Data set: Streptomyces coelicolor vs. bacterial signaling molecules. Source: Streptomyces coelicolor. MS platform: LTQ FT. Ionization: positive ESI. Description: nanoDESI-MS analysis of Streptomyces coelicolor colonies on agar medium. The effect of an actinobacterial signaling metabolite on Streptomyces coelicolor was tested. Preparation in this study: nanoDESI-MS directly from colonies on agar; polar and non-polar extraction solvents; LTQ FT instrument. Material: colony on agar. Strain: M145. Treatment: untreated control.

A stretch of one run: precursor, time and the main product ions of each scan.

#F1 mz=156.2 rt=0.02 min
71.0 : 7%, 74.1 : 45%, 97.0 : 15%, 112.0 : 100%, 129.8 : 12%

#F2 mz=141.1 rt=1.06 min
74.1 : 90%, 74.7 : 36%, 81.2 : 10%, 82.4 : 5%, 96.0 : 100%, 113.9 : 12%

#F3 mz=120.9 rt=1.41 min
57.9 : 16%, 58.9 : 29%, 59.9 : 7%, 73.9 : 44%, 101.9 : 100%

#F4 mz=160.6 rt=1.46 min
84.0 : 9%, 113.9 : 14%, 115.0 : 11%, 131.9 : 100%, 133.0 : 12%, 142.0 : 8%, 142.9 : 20%, 144.0 : 7%

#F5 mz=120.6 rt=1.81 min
58.0 : 13%, 59.0 : 31%, 59.9 : 5%, 73.9 : 43%, 102.0 : 100%, 102.8 : 6%

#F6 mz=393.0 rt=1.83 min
161.0 : 13%, 175.0 : 20%, 230.1 : 12%, 238.1 : 39%, 239.1 : 24%, 252.1 : 42%, 253.1 : 21%, 280.1 : 7%, 281.1 : 7%, 292.1 : 7%, 295.1 : 28%, 320.2 : 7%, 360.3 : 11%, 362.3 : 11%, 375.3 : 8%, 377.2 : 63%, 378.2 : 17%, 379.2 : 100%

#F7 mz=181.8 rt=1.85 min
118.9 : 82%, 136.0 : 20%, 137.0 : 9%, 153.1 : 7%, 154.0 : 5%, 155.1 : 6%, 160.4 : 41%, 161.0 : 5%, 163.0 : 14%, 164.0 : 18%, 164.9 : 100%, 168.0 : 8%, 169.4 : 6%, 172.0 : 7%

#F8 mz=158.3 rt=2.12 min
73.9 : 16%, 74.9 : 4%, 111.9 : 16%, 112.9 : 38%, 113.9 : 100%, 114.9 : 7%, 131.8 : 5%

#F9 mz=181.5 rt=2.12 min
112.1 : 5%, 119.0 : 100%, 122.9 : 6%, 136.0 : 22%, 137.0 : 11%, 152.1 : 8%, 154.0 : 39%, 155.0 : 16%, 160.5 : 87%, 163.0 : 35%, 164.1 : 19%, 165.0 : 72%, 169.3 : 38%, 172.0 : 6%, 173.2 : 6%

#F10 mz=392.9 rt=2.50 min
161.1 : 12%, 175.1 : 28%, 230.2 : 18%, 238.1 : 27%, 239.1 : 20%, 252.1 : 43%, 253.2 : 24%, 281.2 : 11%, 292.2 : 9%, 295.2 : 42%, 296.2 : 9%, 306.2 : 10%, 320.2 : 9%, 360.3 : 15%, 375.3 : 14%, 377.3 : 100%, 378.3 : 27%, 379.2 : 17%

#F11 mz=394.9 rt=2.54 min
161.1 : 6%, 175.1 : 6%, 232.3 : 5%, 238.1 : 24%, 239.1 : 18%, 252.2 : 17%, 253.2 : 13%, 362.3 : 8%, 377.4 : 6%, 378.3 : 14%, 379.3 : 100%, 380.3 : 19%

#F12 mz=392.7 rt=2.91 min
161.1 : 11%, 175.1 : 26%, 230.2 : 18%, 238.1 : 20%, 239.1 : 17%, 252.2 : 40%, 253.1 : 19%, 281.2 : 10%, 294.2 : 8%, 295.2 : 41%, 296.2 : 9%, 306.2 : 9%, 320.2 : 9%, 334.3 : 9%, 360.3 : 15%, 375.3 : 14%, 377.3 : 100%, 378.2 : 25%
